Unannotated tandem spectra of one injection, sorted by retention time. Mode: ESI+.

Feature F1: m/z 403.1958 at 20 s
<peaks>
<Peak moz="83.0597" rel="4"/>
<Peak moz="84.0807" rel="6"/>
<Peak moz="110.0721" rel="100"/>
<Peak moz="111.0749" rel="10"/>
<Peak moz="112.0874" rel="6"/>
<Peak moz="120.0801" rel="5"/>
<Peak moz="121.0397" rel="4"/>
<Peak moz="129.1026" rel="7"/>
<Peak moz="130.0507" rel="7"/>
<Peak moz="136.0769" rel="27"/>
<Peak moz="152.0817" rel="6"/>
<Peak moz="156.0786" rel="4"/>
<Peak moz="165.0555" rel="6"/>
<Peak moz="166.0599" rel="4"/>
<Peak moz="167.0917" rel="4"/>
<Peak moz="169.0359" rel="38"/>
<Peak moz="175.0718" rel="5"/>
<Peak moz="176.1195" rel="6"/>
<Peak moz="179.0932" rel="6"/>
<Peak moz="181.1083" rel="6"/>
<Peak moz="182.0818" rel="15"/>
<Peak moz="193.0979" rel="4"/>
<Peak moz="195.0870" rel="6"/>
<Peak moz="197.1044" rel="4"/>
<Peak moz="202.1064" rel="4"/>
<Peak moz="209.1040" rel="4"/>
<Peak moz="215.0179" rel="7"/>
<Peak moz="225.0990" rel="8"/>
<Peak moz="243.0060" rel="4"/>
<Peak moz="247.1317" rel="4"/>
<Peak moz="249.1456" rel="6"/>
<Peak moz="261.0139" rel="5"/>
<Peak moz="301.6854" rel="9"/>
<Peak moz="302.1905" rel="6"/>
<Peak moz="376.1569" rel="5"/>
<Peak moz="393.0209" rel="4"/>
</peaks>

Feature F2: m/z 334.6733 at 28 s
<peaks>
<Peak moz="83.0601" rel="4"/>
<Peak moz="84.0816" rel="17"/>
<Peak moz="93.0450" rel="6"/>
<Peak moz="110.0721" rel="100"/>
<Peak moz="111.0751" rel="7"/>
<Peak moz="112.0877" rel="9"/>
<Peak moz="119.0497" rel="5"/>
<Peak moz="122.0742" rel="4"/>
<Peak moz="129.1032" rel="10"/>
<Peak moz="130.0872" rel="6"/>
<Peak moz="134.0717" rel="3"/>
<Peak moz="136.0769" rel="32"/>
<Peak moz="136.9319" rel="5"/>
<Peak moz="137.0793" rel="4"/>
<Peak moz="147.1126" rel="4"/>
<Peak moz="149.0636" rel="4"/>
<Peak moz="150.0688" rel="3"/>
<Peak moz="152.0808" rel="5"/>
<Peak moz="154.9407" rel="4"/>
<Peak moz="155.0939" rel="3"/>
<Peak moz="165.0562" rel="3"/>
<Peak moz="167.0923" rel="5"/>
<Peak moz="175.0743" rel="4"/>
<Peak moz="175.1193" rel="3"/>
<Peak moz="176.1194" rel="8"/>
<Peak moz="179.0931" rel="5"/>
<Peak moz="181.1091" rel="3"/>
<Peak moz="193.0973" rel="6"/>
<Peak moz="195.0876" rel="3"/>
<Peak moz="197.1044" rel="5"/>
<Peak moz="214.9413" rel="5"/>
<Peak moz="225.1001" rel="5"/>
<Peak moz="228.9780" rel="4"/>
<Peak moz="244.9499" rel="4"/>
<Peak moz="246.9883" rel="3"/>
<Peak moz="275.1290" rel="3"/>
</peaks>

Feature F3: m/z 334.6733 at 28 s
<peaks>
<Peak moz="84.0811" rel="18"/>
<Peak moz="88.0408" rel="3"/>
<Peak moz="91.0563" rel="3"/>
<Peak moz="93.0464" rel="6"/>
<Peak moz="110.0720" rel="100"/>
<Peak moz="111.0733" rel="7"/>
<Peak moz="112.0877" rel="6"/>
<Peak moz="115.0876" rel="3"/>
<Peak moz="120.0826" rel="3"/>
<Peak moz="121.0419" rel="3"/>
<Peak moz="122.0726" rel="5"/>
<Peak moz="129.1021" rel="8"/>
<Peak moz="130.0869" rel="6"/>
<Peak moz="134.0713" rel="3"/>
<Peak moz="136.0767" rel="20"/>
<Peak moz="136.9316" rel="5"/>
<Peak moz="137.0784" rel="2"/>
<Peak moz="138.0659" rel="2"/>
<Peak moz="139.0855" rel="2"/>
<Peak moz="147.1133" rel="4"/>
<Peak moz="149.0601" rel="4"/>
<Peak moz="150.0672" rel="4"/>
<Peak moz="152.0798" rel="3"/>
<Peak moz="164.9852" rel="3"/>
<Peak moz="166.0602" rel="3"/>
<Peak moz="167.0943" rel="5"/>
<Peak moz="175.0706" rel="3"/>
<Peak moz="175.1205" rel="3"/>
<Peak moz="176.1181" rel="10"/>
<Peak moz="179.0928" rel="4"/>
<Peak moz="181.1088" rel="2"/>
<Peak moz="193.0988" rel="3"/>
<Peak moz="195.0880" rel="4"/>
<Peak moz="208.0736" rel="3"/>
<Peak moz="225.0970" rel="4"/>
<Peak moz="231.1277" rel="4"/>
</peaks>

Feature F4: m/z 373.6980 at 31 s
<peaks>
<Peak moz="70.0662" rel="4"/>
<Peak moz="83.0600" rel="6"/>
<Peak moz="84.0810" rel="16"/>
<Peak moz="93.0460" rel="12"/>
<Peak moz="110.0359" rel="7"/>
<Peak moz="110.0722" rel="100"/>
<Peak moz="111.0754" rel="7"/>
<Peak moz="112.0857" rel="6"/>
<Peak moz="116.0727" rel="5"/>
<Peak moz="122.0721" rel="9"/>
<Peak moz="129.1027" rel="18"/>
<Peak moz="136.0758" rel="24"/>
<Peak moz="137.0793" rel="6"/>
<Peak moz="138.0664" rel="4"/>
<Peak moz="152.0816" rel="4"/>
<Peak moz="156.0756" rel="4"/>
<Peak moz="158.0919" rel="6"/>
<Peak moz="166.0612" rel="4"/>
<Peak moz="167.0942" rel="9"/>
<Peak moz="175.1192" rel="20"/>
<Peak moz="176.1214" rel="6"/>
<Peak moz="181.1044" rel="5"/>
<Peak moz="185.1028" rel="4"/>
<Peak moz="193.0966" rel="4"/>
<Peak moz="195.0870" rel="8"/>
<Peak moz="197.1036" rel="7"/>
<Peak moz="204.1273" rel="4"/>
<Peak moz="207.0891" rel="4"/>
<Peak moz="208.0668" rel="4"/>
<Peak moz="209.1011" rel="4"/>
<Peak moz="217.1078" rel="6"/>
<Peak moz="225.0970" rel="7"/>
<Peak moz="231.1263" rel="4"/>
<Peak moz="275.1230" rel="4"/>
<Peak moz="286.1888" rel="5"/>
<Peak moz="303.2143" rel="7"/>
</peaks>

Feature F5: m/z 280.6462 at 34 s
<peaks>
<Peak moz="81.0453" rel="4"/>
<Peak moz="83.0605" rel="3"/>
<Peak moz="84.0450" rel="12"/>
<Peak moz="84.0817" rel="41"/>
<Peak moz="93.0446" rel="6"/>
<Peak moz="95.0611" rel="7"/>
<Peak moz="103.0560" rel="4"/>
<Peak moz="109.0664" rel="3"/>
<Peak moz="110.0718" rel="100"/>
<Peak moz="111.0749" rel="7"/>
<Peak moz="112.0863" rel="4"/>
<Peak moz="120.0821" rel="12"/>
<Peak moz="123.0438" rel="4"/>
<Peak moz="129.1017" rel="7"/>
<Peak moz="131.0056" rel="3"/>
<Peak moz="136.0522" rel="3"/>
<Peak moz="136.0753" rel="4"/>
<Peak moz="138.0680" rel="3"/>
<Peak moz="149.0142" rel="5"/>
<Peak moz="152.0582" rel="14"/>
<Peak moz="156.0776" rel="8"/>
<Peak moz="166.0598" rel="7"/>
<Peak moz="175.1225" rel="4"/>
<Peak moz="176.0826" rel="3"/>
<Peak moz="181.1096" rel="3"/>
<Peak moz="201.0503" rel="3"/>
<Peak moz="212.1197" rel="17"/>
<Peak moz="213.1200" rel="4"/>
<Peak moz="221.1032" rel="9"/>
<Peak moz="239.1183" rel="4"/>
<Peak moz="241.1285" rel="3"/>
<Peak moz="249.0971" rel="5"/>
<Peak moz="257.1379" rel="9"/>
<Peak moz="267.1093" rel="4"/>
<Peak moz="268.1088" rel="8"/>
<Peak moz="269.1155" rel="3"/>
</peaks>

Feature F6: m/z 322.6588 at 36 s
<peaks>
<Peak moz="70.0649" rel="4"/>
<Peak moz="83.0608" rel="6"/>
<Peak moz="84.0810" rel="8"/>
<Peak moz="91.0538" rel="3"/>
<Peak moz="93.0454" rel="8"/>
<Peak moz="110.0720" rel="100"/>
<Peak moz="111.0746" rel="6"/>
<Peak moz="112.0844" rel="3"/>
<Peak moz="118.9189" rel="3"/>
<Peak moz="119.0524" rel="3"/>
<Peak moz="120.0817" rel="4"/>
<Peak moz="121.0404" rel="3"/>
<Peak moz="129.1015" rel="5"/>
<Peak moz="131.0025" rel="7"/>
<Peak moz="136.0757" rel="9"/>
<Peak moz="136.9314" rel="37"/>
<Peak moz="138.0675" rel="4"/>
<Peak moz="154.1022" rel="3"/>
<Peak moz="154.9416" rel="19"/>
<Peak moz="155.0917" rel="4"/>
<Peak moz="157.1078" rel="4"/>
<Peak moz="164.9831" rel="3"/>
<Peak moz="167.0949" rel="5"/>
<Peak moz="172.9537" rel="8"/>
<Peak moz="176.0804" rel="4"/>
<Peak moz="176.1181" rel="9"/>
<Peak moz="179.0947" rel="4"/>
<Peak moz="190.9619" rel="6"/>
<Peak moz="194.0955" rel="9"/>
<Peak moz="202.1080" rel="5"/>
<Peak moz="225.0962" rel="6"/>
<Peak moz="228.9794" rel="31"/>
<Peak moz="231.1249" rel="7"/>
<Peak moz="239.1189" rel="4"/>
<Peak moz="246.9889" rel="21"/>
<Peak moz="277.1446" rel="3"/>
</peaks>

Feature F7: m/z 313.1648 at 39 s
<peaks>
<Peak moz="70.0669" rel="6"/>
<Peak moz="83.0613" rel="3"/>
<Peak moz="84.0447" rel="6"/>
<Peak moz="84.0834" rel="4"/>
<Peak moz="93.0458" rel="10"/>
<Peak moz="108.0549" rel="3"/>
<Peak moz="110.0722" rel="100"/>
<Peak moz="111.0749" rel="3"/>
<Peak moz="112.0879" rel="5"/>
<Peak moz="131.0005" rel="7"/>
<Peak moz="136.0526" rel="3"/>
<Peak moz="136.0755" rel="10"/>
<Peak moz="149.0584" rel="6"/>
<Peak moz="157.1123" rel="3"/>
<Peak moz="162.0616" rel="3"/>
<Peak moz="165.0755" rel="4"/>
<Peak moz="167.0954" rel="4"/>
<Peak moz="175.0317" rel="3"/>
<Peak moz="175.1159" rel="5"/>
<Peak moz="176.1172" rel="9"/>
<Peak moz="179.0921" rel="5"/>
<Peak moz="195.0900" rel="4"/>
<Peak moz="202.1088" rel="3"/>
<Peak moz="207.0876" rel="4"/>
<Peak moz="213.1235" rel="3"/>
<Peak moz="214.1290" rel="6"/>
<Peak moz="221.1410" rel="3"/>
<Peak moz="225.0975" rel="5"/>
<Peak moz="226.1295" rel="3"/>
<Peak moz="231.1245" rel="7"/>
<Peak moz="232.1220" rel="3"/>
<Peak moz="235.1213" rel="3"/>
<Peak moz="243.1492" rel="3"/>
<Peak moz="248.1184" rel="3"/>
<Peak moz="258.1020" rel="3"/>
<Peak moz="278.1198" rel="3"/>
</peaks>

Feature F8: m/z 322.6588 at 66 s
<peaks>
<Peak moz="83.0600" rel="12"/>
<Peak moz="84.0805" rel="12"/>
<Peak moz="91.0543" rel="9"/>
<Peak moz="93.0446" rel="5"/>
<Peak moz="100.9914" rel="8"/>
<Peak moz="110.0716" rel="100"/>
<Peak moz="111.0742" rel="10"/>
<Peak moz="118.9209" rel="9"/>
<Peak moz="119.0497" rel="5"/>
<Peak moz="131.0040" rel="10"/>
<Peak moz="136.0545" rel="5"/>
<Peak moz="136.0767" rel="11"/>
<Peak moz="136.9316" rel="69"/>
<Peak moz="149.0141" rel="6"/>
<Peak moz="152.0795" rel="5"/>
<Peak moz="154.9417" rel="30"/>
<Peak moz="172.9528" rel="22"/>
<Peak moz="176.1191" rel="18"/>
<Peak moz="190.9620" rel="9"/>
<Peak moz="194.0944" rel="12"/>
<Peak moz="197.1000" rel="5"/>
<Peak moz="202.1086" rel="6"/>
<Peak moz="221.1040" rel="5"/>
<Peak moz="225.0997" rel="15"/>
<Peak moz="228.9787" rel="57"/>
<Peak moz="231.1226" rel="17"/>
<Peak moz="246.9891" rel="26"/>
<Peak moz="258.1031" rel="6"/>
<Peak moz="277.1322" rel="7"/>
</peaks>

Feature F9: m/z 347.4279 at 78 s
<peaks>
<Peak moz="83.0598" rel="11"/>
<Peak moz="84.0811" rel="20"/>
<Peak moz="93.0446" rel="8"/>
<Peak moz="110.0715" rel="100"/>
<Peak moz="111.0775" rel="7"/>
<Peak moz="115.0844" rel="8"/>
<Peak moz="122.0703" rel="6"/>
<Peak moz="136.0800" rel="8"/>
<Peak moz="149.0124" rel="5"/>
<Peak moz="157.1084" rel="8"/>
<Peak moz="176.1160" rel="10"/>
<Peak moz="194.0908" rel="9"/>
<Peak moz="195.0879" rel="8"/>
<Peak moz="220.1127" rel="6"/>
<Peak moz="225.0997" rel="6"/>
<Peak moz="231.1238" rel="22"/>
<Peak moz="242.1238" rel="6"/>
</peaks>

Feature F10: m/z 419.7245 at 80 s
<peaks>
<Peak moz="110.0716" rel="13"/>
<Peak moz="115.0905" rel="4"/>
<Peak moz="126.0557" rel="5"/>
<Peak moz="129.1036" rel="6"/>
<Peak moz="131.0017" rel="5"/>
<Peak moz="136.9372" rel="5"/>
<Peak moz="147.0754" rel="4"/>
<Peak moz="149.0140" rel="4"/>
<Peak moz="170.0946" rel="4"/>
<Peak moz="171.0779" rel="4"/>
<Peak moz="181.0730" rel="5"/>
<Peak moz="225.0384" rel="3"/>
<Peak moz="228.9766" rel="9"/>
<Peak moz="231.1287" rel="3"/>
<Peak moz="237.0521" rel="100"/>
<Peak moz="238.0572" rel="9"/>
<Peak moz="244.1289" rel="12"/>
<Peak moz="246.9900" rel="8"/>
<Peak moz="283.1802" rel="3"/>
<Peak moz="327.0370" rel="4"/>
<Peak moz="380.2373" rel="4"/>
</peaks>

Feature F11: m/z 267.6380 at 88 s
<peaks>
<Peak moz="82.9813" rel="6"/>
<Peak moz="84.0819" rel="4"/>
<Peak moz="84.9595" rel="8"/>
<Peak moz="93.0454" rel="7"/>
<Peak moz="98.9782" rel="6"/>
<Peak moz="110.0717" rel="30"/>
<Peak moz="112.9928" rel="11"/>
<Peak moz="119.0506" rel="5"/>
<Peak moz="131.0018" rel="100"/>
<Peak moz="136.9311" rel="9"/>
<Peak moz="137.0789" rel="5"/>
<Peak moz="149.0122" rel="48"/>
<Peak moz="159.0953" rel="5"/>
<Peak moz="162.9141" rel="5"/>
<Peak moz="167.0228" rel="22"/>
<Peak moz="176.1215" rel="7"/>
<Peak moz="177.0070" rel="43"/>
<Peak moz="195.0201" rel="7"/>
</peaks>

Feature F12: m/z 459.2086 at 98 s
<peaks>
<Peak moz="70.0664" rel="35"/>
<Peak moz="98.0619" rel="12"/>
<Peak moz="127.0868" rel="100"/>
<Peak moz="129.0903" rel="8"/>
<Peak moz="130.0468" rel="12"/>
<Peak moz="147.0784" rel="16"/>
<Peak moz="155.0821" rel="91"/>
<Peak moz="156.0866" rel="9"/>
<Peak moz="175.0330" rel="29"/>
<Peak moz="186.0872" rel="12"/>
<Peak moz="197.1142" rel="9"/>
<Peak moz="198.1196" rel="10"/>
<Peak moz="212.1382" rel="15"/>
<Peak moz="226.1192" rel="11"/>
<Peak moz="227.1049" rel="18"/>
<Peak moz="235.0758" rel="8"/>
<Peak moz="244.1299" rel="50"/>
<Peak moz="245.1294" rel="8"/>
<Peak moz="261.0578" rel="12"/>
<Peak moz="296.0767" rel="8"/>
<Peak moz="307.1426" rel="8"/>
<Peak moz="318.1539" rel="10"/>
<Peak moz="331.1627" rel="18"/>
<Peak moz="382.1723" rel="14"/>
<Peak moz="387.1799" rel="9"/>
<Peak moz="405.1838" rel="13"/>
<Peak moz="406.1923" rel="9"/>
<Peak moz="410.1618" rel="9"/>
<Peak moz="433.1851" rel="13"/>
</peaks>

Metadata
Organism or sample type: Homo sapiens
Instrument: maXis
Run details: extract: methanol; time: time point 6; material: saliva
Dataset: SEED - Saliva Metabolomics
